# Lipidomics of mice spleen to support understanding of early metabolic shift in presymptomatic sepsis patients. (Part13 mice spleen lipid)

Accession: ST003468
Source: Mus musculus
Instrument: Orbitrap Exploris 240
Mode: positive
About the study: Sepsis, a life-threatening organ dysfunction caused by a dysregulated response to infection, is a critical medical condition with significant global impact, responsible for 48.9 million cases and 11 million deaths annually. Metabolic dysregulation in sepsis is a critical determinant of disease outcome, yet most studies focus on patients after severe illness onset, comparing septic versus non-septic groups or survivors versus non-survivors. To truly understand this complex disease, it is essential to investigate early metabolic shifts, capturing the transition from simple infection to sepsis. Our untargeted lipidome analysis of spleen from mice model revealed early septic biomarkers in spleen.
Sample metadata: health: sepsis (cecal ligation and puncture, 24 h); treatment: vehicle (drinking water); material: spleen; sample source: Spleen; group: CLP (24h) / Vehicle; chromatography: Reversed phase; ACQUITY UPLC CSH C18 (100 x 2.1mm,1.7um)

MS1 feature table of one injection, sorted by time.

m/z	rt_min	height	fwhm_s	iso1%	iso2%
241.215	0.54	2.1e6	5	32	-
362.759	0.55	2.4e6	3	-	-
221.170	0.55	2.2e6	3	-	-
235.185	0.55	1.5e6	3	-	-
469.363	0.55	1.1e6	3	35	-
441.332	0.55	1.0e6	3	-	-
445.288	0.55	9.2e5	4	-	-
489.314	0.55	8.7e5	3	-	-
467.301	0.55	7.0e5	3	-	-
511.327	0.55	6.5e5	2	-	-
315.204	0.55	5.7e5	3	-	-
456.793	0.55	5.2e5	3	-	-
219.712	0.55	4.4e5	3	-	-
241.204	0.55	4.4e5	2	-	-
652.411	0.56	2.4e6	3	27	-
585.375	0.56	2.2e6	3	31	-
768.537	0.56	1.9e6	3	50	-
696.437	0.56	1.4e6	3	28	-
246.206	0.56	1.2e6	3	-	-
293.191	0.56	8.7e5	3	-	-
401.262	0.56	8.5e5	3	-	-
423.275	0.56	6.1e5	3	-	-
740.464	0.56	5.8e5	5	-	-
453.209	0.57	3.2e6	3	-	-
608.385	0.57	3.0e6	3	40	-
356.264	0.57	1.9e6	4	-	-
400.291	0.57	1.7e6	3	-	-
216.196	0.57	1.6e6	3	-	-
415.253	0.57	1.0e6	3	-	-
328.233	0.58	2.5e6	3	-	-
217.105	0.58	2.3e6	3	-	-
351.243	0.58	1.9e6	5	51	-
284.207	0.58	1.9e6	3	-	-
434.780	0.58	1.6e6	5	-	-
372.259	0.58	1.2e6	4	-	-
372.221	0.58	1.2e6	3	-	-
244.191	0.58	1.0e6	5	-	-
360.238	0.58	9.4e5	3	-	-
386.275	0.58	5.2e5	3	-	-
578.374	0.58	2.9e5	3	-	-
358.244	0.59	2.9e6	3	-	-
300.700	0.59	2.8e6	3	-	-
309.127	0.59	2.5e6	3	-	-
460.254	0.59	2.4e6	3	-	-
314.217	0.59	1.9e6	3	-	-
278.185	0.59	1.3e6	3	-	-
248.222	0.59	1.2e6	3	-	-
330.227	0.59	1.1e6	3	-	-
213.139	0.59	1.0e6	3	-	-
203.086	0.60	2.3e6	5	-	-
416.228	0.60	1.9e6	3	-	-
347.204	0.60	1.1e6	3	-	-
419.775	0.60	8.1e5	5	-	-
743.432	0.60	7.9e5	5	-	-
344.241	0.60	7.4e5	4	-	-
312.202	0.60	5.8e5	3	-	-
414.337	0.62	1.8e6	3	-	-
367.169	0.62	1.0e6	3	-	-
471.306	0.62	1.0e6	4	-	-
330.191	0.62	5.6e5	5	-	-
577.369	0.62	4.8e5	7	-	-
388.240	0.62	4.0e5	7	-	-
358.259	0.63	2.1e6	3	-	-
389.588	0.63	1.1e6	3	-	-
224.084	0.64	2.6e6	4	17	25
309.227	0.64	1.5e6	5	-	-
236.024	0.64	8.5e5	4	-	-
391.011	0.64	5.9e5	3	-	-
445.636	0.65	1.3e6	7	-	-
226.180	0.65	1.1e6	5	-	-
298.216	0.65	7.3e5	5	-	-
214.180	0.65	3.7e5	3	-	-
273.167	0.65	3.5e5	5	-	-
219.174	0.66	2.8e6	5	19	-
357.214	0.66	2.4e6	5	35	-
367.269	0.66	2.0e6	5	25	-
667.950	0.66	1.1e6	6	103	-
641.437	0.66	5.5e5	3	-	-
207.159	0.66	5.4e5	4	-	-
266.152	0.66	5.1e5	5	-	-
430.961	0.66	4.2e5	3	-	-
220.146	0.66	3.5e5	3	-	-
698.390	0.66	3.4e5	5	-	-
237.070	0.66	3.4e5	3	-	-
292.263	0.67	2.5e6	5	-	-
384.296	0.67	1.5e6	5	-	-
724.966	0.67	1.4e6	10	80	-
442.337	0.67	1.0e6	6	37	-
446.305	0.67	5.8e5	4	-	-
331.209	0.67	3.3e5	3	-	-
344.207	0.68	3.8e6	5	17	-
399.070	0.68	1.1e6	3	-	-
483.646	0.68	9.9e5	5	96	-
431.042	0.68	5.3e5	3	-	-
360.362	0.68	3.5e5	4	-	-
633.383	0.68	2.9e5	3	-	-
997.603	0.69	5.4e5	3	-	-
235.090	0.69	3.3e5	4	-	-
445.058	0.69	2.8e5	3	-	-
300.145	0.69	2.6e5	3	-	-
228.196	0.70	2.3e6	6	18	-
439.101	0.70	1.4e6	4	-	-
219.712	0.70	1.1e6	6	-	-
250.178	0.70	9.8e5	5	-	-
441.099	0.70	6.7e5	3	-	-
211.169	0.70	5.2e5	3	-	-
314.196	0.70	3.4e5	3	-	-
498.804	0.71	2.2e6	9	-	-
308.028	0.71	1.9e6	4	-	-
263.085	0.71	1.4e6	2	-	-
627.385	0.71	1.3e6	7	-	-
206.078	0.71	1.1e6	4	-	-
299.062	0.71	7.8e5	3	-	-
249.106	0.71	6.6e5	3	-	-
268.999	0.72	2.8e6	5	-	-
477.380	0.72	2.6e6	3	-	-
297.106	0.72	1.6e6	5	-	-
519.320	0.72	1.1e6	3	-	-
476.266	0.72	9.2e5	6	-	-
587.312	0.73	2.9e6	3	-	-
219.095	0.75	2.8e6	4	-	-
297.133	0.75	1.7e6	5	-	-
227.449	0.75	1.5e6	6	-	-
441.209	0.75	1.4e6	5	-	-
500.302	0.75	1.3e6	6	-	-
996.600	0.75	1.1e6	9	-	-
680.292	0.75	1.1e6	3	-	-
910.491	0.75	1.0e6	5	-	-
736.354	0.76	3.3e6	5	66	-
277.107	0.76	2.4e6	3	-	-
473.264	0.76	2.3e6	5	-	-
514.297	0.76	2.2e6	6	-	-
483.249	0.76	1.6e6	3	-	-
325.027	0.76	1.4e6	3	-	-
486.266	0.76	1.2e6	5	-	-
708.323	0.76	8.3e5	3	-	-
208.072	0.77	2.4e6	3	-	-
223.064	0.77	2.3e6	5	-	-
664.323	0.77	1.9e6	2	-	-
725.969	0.78	1.1e6	6	-	-
483.646	0.78	8.0e5	4	-	-
502.280	0.78	7.8e5	3	-	-
530.311	0.79	1.3e6	3	-	-
458.289	0.79	1.0e6	3	-	-
228.269	0.79	7.2e5	3	-	-
343.295	0.79	7.0e5	3	-	-
272.258	0.80	1.7e6	3	-	-
357.023	0.80	6.2e5	3	-	-
429.227	0.81	6.6e5	3	-	-
578.040	0.81	5.9e5	10	144	-
219.187	0.81	5.6e5	3	-	-
641.396	0.81	3.7e5	8	-	-
355.070	0.82	1.2e6	5	-	-
390.219	0.82	1.0e6	3	24	-
301.285	0.82	8.5e5	3	-	-
214.253	0.82	5.7e5	3	-	-
436.149	0.82	3.4e5	3	-	-
540.697	0.82	3.0e5	5	-	-
357.067	0.82	2.9e5	3	-	-
288.290	0.83	1.2e6	6	18	-
755.469	0.83	3.4e5	5	-	-
455.786	0.83	3.3e5	3	-	-
809.540	0.83	3.2e5	4	-	-
472.307	0.84	1.0e6	3	29	-
399.217	0.84	5.9e5	3	24	-
335.133	0.84	4.1e5	5	23	-
471.340	0.84	3.0e5	3	-	-
253.180	0.85	4.3e5	3	-	-
533.286	0.86	7.7e5	4	29	-
792.568	0.86	6.6e5	5	42	12
307.032	0.86	4.8e5	4	-	-
442.259	0.86	4.8e5	3	30	-
836.594	0.86	4.2e5	5	42	-
437.374	0.86	4.2e5	3	-	-
477.223	0.86	4.0e5	4	-	-
283.126	0.86	4.0e5	4	-	-
230.248	0.86	3.8e5	4	-	-
578.708	0.86	3.3e5	8	-	-
505.254	0.86	3.2e5	4	-	-
309.031	0.86	2.6e5	3	-	-
567.364	0.88	1.5e6	3	29	8
414.228	0.88	1.1e6	3	29	-
304.300	0.88	1.0e6	4	21	-
640.393	0.88	9.1e5	10	-	-
337.075	0.88	6.3e5	3	19	12
339.153	0.88	6.1e5	6	25	-
263.128	0.88	5.4e5	3	19	-
460.198	0.88	5.2e5	5	41	-
399.045	0.88	3.1e5	3	-	-
315.093	0.88	2.9e5	3	-	-
427.314	0.88	2.7e5	4	48	-
227.022	0.88	2.7e5	4	-	-
433.178	0.89	3.1e6	3	27	28
297.082	0.89	1.8e6	3	-	-
704.516	0.89	1.3e6	5	37	13
748.542	0.89	1.2e6	4	40	10
516.332	0.89	1.1e6	3	26	-
225.043	0.89	9.7e5	4	-	-
224.063	0.89	8.1e5	3	-	-
450.204	0.89	7.9e5	3	23	27
